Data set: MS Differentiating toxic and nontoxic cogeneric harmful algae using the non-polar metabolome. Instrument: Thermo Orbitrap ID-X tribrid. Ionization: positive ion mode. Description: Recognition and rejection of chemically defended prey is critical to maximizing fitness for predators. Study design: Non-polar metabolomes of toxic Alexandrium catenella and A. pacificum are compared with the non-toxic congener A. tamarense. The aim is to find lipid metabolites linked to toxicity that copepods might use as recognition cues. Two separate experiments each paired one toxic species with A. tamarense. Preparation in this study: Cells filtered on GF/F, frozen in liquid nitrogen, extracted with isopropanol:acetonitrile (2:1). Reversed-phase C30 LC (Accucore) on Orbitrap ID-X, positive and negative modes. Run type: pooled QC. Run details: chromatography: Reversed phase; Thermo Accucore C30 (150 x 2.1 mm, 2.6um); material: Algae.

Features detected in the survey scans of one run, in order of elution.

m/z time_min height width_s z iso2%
930.755 7.60 8.8e5 7 - -
931.758 7.60 8.5e5 4 - -
882.755 7.60 6.9e5 4 1 -
812.734 7.60 6.8e5 7 1 -
913.651 7.60 6.4e5 3 - -
861.637 7.60 5.8e5 3 - -
828.708 7.61 2.2e6 6 1 -
954.755 7.61 1.7e6 8 1 -
752.677 7.61 1.5e6 4 1 -
995.788 7.61 1.4e6 4 - -
1716.416 7.61 1.4e6 8 - -
866.781 7.61 9.2e5 4 - -
1433.153 7.62 2.8e6 4 1 46
1459.169 7.62 1.7e6 4 1 43
1792.448 7.62 1.5e6 4 - -
1520.093 7.62 6.4e5 3 1 -
1720.367 7.62 6.0e5 7 1 78
870.755 7.63 1.6e6 3 - -
900.744 7.63 1.4e6 3 1 -
837.839 7.63 1.2e6 3 1 -
1797.404 7.63 5.6e5 3 - -
920.771 7.64 2.5e6 4 - -
921.774 7.64 2.4e6 3 1 -
736.718 7.64 2.1e6 4 1 -
823.823 7.64 1.7e6 4 1 -
1822.415 7.64 7.1e5 3 1 -
1025.837 7.64 5.7e5 3 - -
1818.463 7.65 4.1e6 3 1 -
1817.460 7.65 2.2e6 3 - -
997.805 7.65 2.1e6 4 - -
996.802 7.65 2.1e6 3 - -
1489.216 7.65 2.0e6 3 1 72
1767.442 7.65 1.9e6 6 1 -
1843.475 7.65 1.6e6 3 1 91
1893.491 7.65 1.5e6 3 1 107
1455.033 7.65 1.4e6 4 1 36
1515.231 7.65 1.3e6 3 1 45
1867.475 7.65 1.3e6 3 1 103
972.782 7.65 1.3e6 3 - -
1458.077 7.65 1.2e6 6 1 42
975.732 7.65 1.2e6 4 1 -
1742.432 7.65 1.1e6 6 - -
1946.502 7.65 1.1e6 5 1 56
1919.507 7.65 8.0e5 2 1 79
867.784 7.65 5.5e5 4 - -
1020.802 7.66 9.4e5 4 - -
948.801 7.66 8.4e5 5 - -
1070.817 7.67 4.3e6 4 1 37
1496.093 7.67 1.2e6 4 1 74
1484.093 7.67 9.7e5 3 1 -
1120.833 7.68 3.0e6 4 1 38
878.724 7.68 1.2e6 4 - -
910.807 7.68 6.3e5 3 1 -
778.692 7.68 1.6e6 4 1 -
1570.488 7.68 1.1e6 3 1 46
846.736 7.68 5.6e5 3 - -
821.663 7.69 4.1e6 3 1 16
847.679 7.69 3.7e6 3 1 18
845.733 7.69 2.7e6 7 1 -
854.723 7.69 2.1e6 8 1 -
890.781 7.69 1.1e6 6 1 -
1038.885 7.69 8.1e5 4 1 -
1646.353 7.69 7.5e5 2 1 -
1365.425 7.69 6.2e5 4 1 79
1433.015 7.70 4.0e6 3 1 50
1572.124 7.70 3.4e6 3 1 49
1526.422 7.70 2.0e6 4 1 -
1667.412 7.70 1.2e6 6 - -
1132.854 7.70 1.2e6 8 1 -
1525.421 7.70 1.1e6 3 - -
788.749 7.70 9.1e5 2 - -
1615.382 7.70 7.6e5 2 1 87
875.701 7.70 7.3e5 3 - -
1546.109 7.70 7.2e5 4 1 -
874.750 7.70 6.3e5 3 - -
1723.387 7.70 5.7e5 6 - -
1717.428 7.71 1.6e6 6 1 -
1669.420 7.71 1.0e6 4 1 -
1698.056 7.71 6.4e5 3 1 -
1769.459 7.72 3.4e6 5 1 74
1743.443 7.72 1.9e6 5 1 55
1793.460 7.72 1.5e6 6 1 96
949.726 7.72 1.2e6 7 1 -
1825.434 7.72 8.3e5 9 1 -
767.695 7.73 3.2e6 2 - -
902.760 7.73 2.3e6 4 1 31
974.817 7.73 2.1e6 5 1 -
897.773 7.73 2.0e6 4 - -
752.692 7.73 1.2e6 4 1 -
973.805 7.73 8.7e5 5 - -
941.827 7.73 7.1e5 7 - -
960.802 7.73 6.6e5 3 1 -
1028.864 7.74 4.1e6 5 1 25
947.780 7.74 3.1e6 6 1 -
173.449 7.74 1.9e6 6 - -
956.771 7.74 7.4e5 9 1 -
941.800 7.74 6.8e5 3 - -
1050.849 7.74 6.8e5 5 - -
982.786 7.74 6.4e5 6 - -
798.719 7.74 5.6e5 3 - -
955.843 7.74 5.5e5 8 - -
1845.490 7.75 3.1e6 4 1 90
1641.398 7.75 1.7e6 3 1 -
850.786 7.75 1.5e6 7 - -
1691.413 7.75 1.4e6 3 1 -
1668.416 7.75 1.4e6 7 - -
573.488 7.75 7.5e5 4 - -
952.797 7.75 6.0e5 6 - -
1945.523 7.76 3.6e6 3 1 -
1022.817 7.76 2.1e6 5 - -
1719.437 7.76 2.0e6 5 - -
1024.833 7.76 2.0e6 5 1 -
173.448 7.76 1.5e6 7 - -
623.504 7.76 1.5e6 3 - -
880.739 7.76 1.5e6 9 1 -
1925.465 7.76 1.2e6 3 - -
1972.541 7.76 1.2e6 4 1 -
1009.797 7.76 1.0e6 3 - -
745.632 7.76 8.8e5 5 - -
1874.447 7.76 8.6e5 5 1 107
1051.852 7.76 8.5e5 7 - -
894.812 7.76 7.5e5 5 - -
1147.852 7.76 5.9e5 6 - -
1010.818 7.76 5.8e5 6 - -
836.770 7.77 3.1e6 4 1 28
999.741 7.77 3.1e6 5 1 26
824.771 7.77 2.8e6 5 1 32
964.833 7.77 1.8e6 3 - -
959.782 7.77 1.3e6 4 - -
495.441 7.77 9.5e5 3 - -
1894.495 7.77 8.4e5 2 - -
1446.077 7.77 8.0e5 4 1 -
672.596 7.77 7.9e5 3 - -
851.790 7.78 8.7e5 3 - -
771.648 7.78 7.9e5 4 - -
1435.159 7.78 7.6e5 7 - -
986.817 7.79 1.1e6 3 1 -
1000.833 7.79 8.5e5 6 - -
940.824 7.79 3.4e6 8 - -
1134.870 7.79 2.5e6 8 1 -
1693.427 7.79 1.2e6 9 1 -
1720.446 7.79 1.1e6 5 - -
1775.418 7.79 5.8e5 8 - -
1748.399 7.79 5.7e5 2 1 -
1498.109 7.80 1.9e6 4 1 48
1599.440 7.80 1.2e6 3 1 -
1643.412 7.80 1.0e6 3 1 80
1440.444 7.80 7.9e5 3 1 -
1642.507 7.80 6.4e5 2 1 -
847.679 7.81 3.9e6 4 1 21
874.698 7.81 3.4e6 4 - -
896.771 7.81 3.1e6 4 - -
804.708 7.81 1.9e6 4 1 -
1091.883 7.81 1.0e6 4 - -
848.770 7.81 6.0e5 4 - -
797.663 7.82 3.9e6 4 1 12
820.739 7.82 2.0e6 4 1 -
1104.895 7.82 7.6e5 4 1 -
1617.397 7.82 6.2e5 4 1 -
1622.353 7.82 5.8e5 3 1 -
1025.757 7.83 1.2e6 3 1 -
1046.817 7.83 1.1e6 4 1 -
928.776 7.84 2.1e6 3 1 24
492.405 7.84 1.7e6 6 - -
1090.880 7.84 1.2e6 4 - -
478.389 7.85 3.7e6 7 1 -
946.786 7.85 2.3e6 4 1 -
925.726 7.85 1.3e6 3 1 -
493.408 7.85 9.0e5 5 - -
1586.161 7.85 6.7e5 3 1 63
904.775 7.86 4.4e6 4 1 22
1148.864 7.86 2.5e6 3 1 47
932.770 7.86 2.3e6 3 1 26
1160.885 7.86 2.1e6 6 1 -
1136.885 7.86 1.9e6 7 1 -
856.739 7.86 1.7e6 5 1 20
892.797 7.86 1.6e6 6 1 -
880.718 7.86 1.5e6 4 1 -
975.741 7.86 1.5e6 3 1 23
830.724 7.86 1.1e6 8 1 -
974.854 7.86 7.4e5 3 1 -
1001.757 7.86 7.3e5 2 1 -
906.755 7.87 3.2e6 5 1 15
1040.864 7.87 2.6e6 3 1 28
1054.880 7.87 1.8e6 3 1 27
866.781 7.87 1.2e6 4 1 -
1072.833 7.87 1.1e6 7 - -
1067.883 7.87 7.0e5 3 - -
849.694 7.88 3.6e6 4 1 17
1073.836 7.88 1.2e6 3 - -
876.765 7.88 1.0e6 4 1 -
1847.506 7.88 9.4e5 7 1 -
872.770 7.89 3.2e6 4 - -
1700.399 7.89 1.6e6 6 1 64
1727.418 7.89 1.3e6 6 - -
900.801 7.89 1.2e6 4 1 -
981.858 7.89 1.0e6 6 - -
1650.383 7.89 9.1e5 4 1 -
1823.499 7.89 6.8e5 2 - -
847.749 7.90 4.8e6 5 1 -
823.679 7.90 3.8e6 7 1 -
1619.413 7.90 3.7e6 3 1 55
950.817 7.90 2.5e6 4 - -
1777.434 7.90 1.6e6 8 1 -
926.781 7.90 1.2e6 4 1 -
545.456 7.90 6.8e5 5 - -
1624.369 7.90 6.4e5 3 1 -
1645.427 7.90 3.6e6 4 1 -
173.449 7.90 1.8e6 6 - -
573.488 7.90 5.7e5 7 - -
549.488 7.91 1.3e6 5 1 -
874.786 7.91 1.1e6 5 1 -
1643.414 7.91 1.1e6 3 1 -
935.781 7.91 9.8e5 6 1 -
936.801 7.91 7.6e5 8 1 -
915.684 7.91 5.9e5 6 - -
1694.432 7.92 2.1e6 3 - -
1750.415 7.92 2.0e6 4 1 63
173.448 7.92 1.8e6 8 - -
1513.463 7.92 1.4e6 4 1 -
595.472 7.92 8.6e5 6 - -
1724.399 7.92 8.5e5 4 1 -
1850.943 7.92 6.9e5 6 - -
898.767 7.93 4.4e6 5 - -
951.821 7.93 1.6e6 6 - -
924.802 7.93 1.5e6 6 - -
925.805 7.93 1.4e6 4 - -
1776.430 7.93 1.4e6 6 - -
523.472 7.93 1.3e6 5 1 -
1475.200 7.93 1.3e6 4 1 45
1693.428 7.93 1.3e6 3 - -
536.438 7.93 1.1e6 8 1 -
909.765 7.93 1.0e6 5 - -
825.685 7.93 8.1e5 6 - -
1674.384 7.93 7.9e5 6 1 -
1486.109 7.93 5.9e5 8 1 -
910.786 7.94 7.8e5 7 1 -
780.708 7.95 1.6e6 6 1 -
905.778 7.95 1.5e6 4 - -
754.692 7.95 1.5e6 3 1 -
1674.457 7.95 1.4e6 6 1 -
1726.412 7.95 1.2e6 7 - -
1750.483 7.95 1.1e6 5 - -
1501.216 7.95 9.6e5 5 1 -
847.679 7.95 6.0e5 5 - -
1022.817 7.96 1.9e6 6 - -
764.749 7.96 1.9e6 4 - -
851.854 7.96 1.2e6 4 1 -
1174.880 7.97 2.7e6 3 1 30
1797.491 7.97 2.1e6 4 1 -
790.765 7.97 1.6e6 4 1 -
766.650 7.97 1.5e6 4 1 -
877.869 7.97 1.3e6 3 1 -
976.833 7.97 9.4e5 4 1 -
1802.446 7.97 7.7e5 3 1 63
1574.161 7.97 7.3e5 3 - -
1717.527 7.97 6.0e5 3 - -
850.787 7.97 5.9e5 4 - -
1030.880 7.98 2.0e6 3 1 30
949.796 7.98 1.8e6 3 - -
1849.520 7.98 9.6e5 3 1 79
865.870 7.98 7.4e5 4 1 -
279.159 7.98 7.3e5 12 - -
962.817 7.98 7.1e5 3 1 -
974.817 7.98 6.9e5 4 1 -
891.885 7.98 6.8e5 4 1 -
1112.885 7.98 6.0e5 15 - -
478.389 7.99 4.2e6 8 1 -
1016.864 7.99 2.8e6 5 1 28
1823.506 7.99 1.9e6 4 1 91
932.770 7.99 1.3e6 3 1 -
1055.883 7.99 9.2e5 4 - -
1776.500 7.99 6.4e5 11 - -
1099.852 7.99 5.6e5 3 - -
1162.901 8.00 2.3e6 6 1 -
492.405 8.00 2.1e6 7 1 -
951.741 8.00 1.7e6 4 1 -
1040.864 8.00 1.3e6 5 1 30
1054.880 8.00 8.4e5 4 - -
942.703 8.00 6.5e5 3 - -
944.770 8.01 3.6e6 4 1 -
975.741 8.01 1.1e6 4 1 -
1779.448 8.01 6.5e5 7 1 37
1801.511 8.01 5.6e5 9 - -
1186.901 8.01 1.3e6 7 1 -
1644.090 8.01 6.1e5 4 1 -
980.864 8.03 4.3e6 3 1 26
849.694 8.03 3.7e6 4 1 22
901.726 8.03 2.6e6 4 1 21
924.802 8.03 1.6e6 4 1 -
1138.901 8.03 1.6e6 9 1 -
806.723 8.03 1.3e6 7 - -
1751.498 8.03 1.1e6 3 1 -
1728.429 8.03 9.5e5 4 1 59
1726.486 8.03 6.5e5 2 - -
1697.460 8.04 2.2e6 6 1 80
1749.483 8.04 1.9e6 6 - -
1600.177 8.04 1.3e6 9 1 79
1703.419 8.04 1.3e6 4 1 -
1500.124 8.04 1.1e6 5 1 59
1050.840 8.04 7.4e5 3 - -
972.801 8.05 3.9e6 4 1 21
1189.920 8.05 2.1e6 10 - -
934.786 8.05 2.0e6 4 1 -
968.770 8.05 1.4e6 3 1 -
858.755 8.05 1.3e6 6 1 -
919.758 8.05 6.1e5 3 - -
909.774 8.06 2.3e6 6 1 13
1026.885 8.06 2.3e6 4 1 38
949.796 8.06 1.5e6 2 - -
1040.901 8.06 1.4e6 4 1 28
852.765 8.06 1.2e6 4 1 -
977.873 8.06 1.2e6 3 - -
976.869 8.06 1.1e6 4 - -
1671.444 8.06 9.4e5 6 - -
807.727 8.06 7.6e5 7 - -
984.838 8.06 6.8e5 6 - -
1205.851 8.06 6.7e5 4 1 -
1626.384 8.06 5.9e5 4 1 -
1284.989 8.06 5.8e5 3 1 -
1270.974 8.06 5.8e5 4 1 -
832.739 8.07 2.4e6 6 1 19
1652.400 8.07 8.2e5 5 1 -
990.885 8.07 8.1e5 4 1 -
961.762 8.07 7.1e5 6 1 -
1621.429 8.08 2.7e6 3 1 -
1647.444 8.08 2.4e6 4 1 -
1792.545 8.08 8.5e5 4 1 68
1086.870 8.08 6.0e5 10 - -
908.770 8.09 3.4e6 6 - -
1750.484 8.09 2.0e6 6 1 42
1672.448 8.09 1.5e6 6 - -
1733.496 8.09 1.4e6 3 1 96
1684.484 8.09 6.3e5 4 1 -
882.755 8.10 3.1e6 8 1 -
549.488 8.10 2.7e6 3 1 -
1188.916 8.10 2.5e6 9 - -
850.786 8.10 2.5e6 4 1 -
495.441 8.10 1.9e6 3 1 -
836.770 8.10 1.5e6 3 1 -
1164.914 8.10 1.4e6 12 1 -
707.634 8.10 8.3e5 4 - -
867.666 8.10 6.8e5 4 1 -
1502.354 8.10 6.3e5 3 - -
835.750 8.10 5.6e5 5 - -
773.663 8.11 3.1e6 4 1 21
1550.353 8.11 2.7e6 3 1 59
1519.382 8.11 1.5e6 3 1 52
523.472 8.11 1.0e6 7 1 -
1185.000 8.11 7.6e5 4 1 -
1087.873 8.11 5.8e5 8 - -
1623.444 8.13 2.7e6 4 1 52
1673.459 8.13 2.1e6 4 1 90
1597.428 8.13 2.5e6 6 1 76
1451.301 8.13 2.3e6 3 1 56
854.760 8.13 1.7e6 4 1 -
1482.273 8.13 1.6e6 3 1 68
1628.398 8.13 7.6e5 4 1 -
1602.383 8.13 7.4e5 4 1 80
1678.414 8.13 6.5e5 6 1 -
928.776 8.13 6.4e5 3 - -
874.786 8.14 1.8e6 4 - -
902.729 8.14 1.8e6 6 - -
944.770 8.14 1.4e6 4 1 -
1215.935 8.14 1.0e6 9 - -
1457.260 8.14 9.1e5 2 - -
726.643 8.14 8.4e5 4 1 -
940.833 8.15 3.2e6 4 1 -
851.710 8.15 2.9e6 14 - -
1579.364 8.15 2.7e6 3 1 60
918.840 8.15 2.4e6 4 1 -
1700.478 8.15 2.3e6 4 1 -
1649.457 8.15 1.8e6 4 1 57
1090.904 8.15 1.2e6 4 1 -
876.802 8.15 1.0e6 4 1 -
741.654 8.15 8.6e5 4 - -
1776.509 8.15 8.0e5 3 - -
742.657 8.15 6.8e5 3 - -
853.716 8.15 6.2e5 13 - -
547.472 8.15 6.0e5 4 - -
980.864 8.16 4.4e6 4 1 17
1529.348 8.16 4.3e6 3 1 54
756.690 8.16 3.4e6 4 1 13
727.638 8.16 2.3e6 3 1 -
954.849 8.16 2.1e6 4 1 -
1118.911 8.16 2.0e6 5 1 31
1024.833 8.16 1.8e6 4 1 -
1553.349 8.16 1.7e6 4 1 40
925.805 8.16 1.0e6 3 1 -
742.675 8.16 1.0e6 4 1 -
1732.429 8.16 8.0e5 3 - -
1068.895 8.16 7.4e5 4 1 -
1852.540 8.16 7.1e5 3 - -
1584.319 8.16 7.1e5 3 1 92
1877.554 8.16 6.5e5 4 1 -
1388.176 8.17 3.1e6 4 1 44
1508.288 8.17 1.7e6 4 1 71
875.710 8.17 1.6e6 4 - -
1534.303 8.17 1.5e6 4 1 43
1559.307 8.17 5.9e5 3 - -
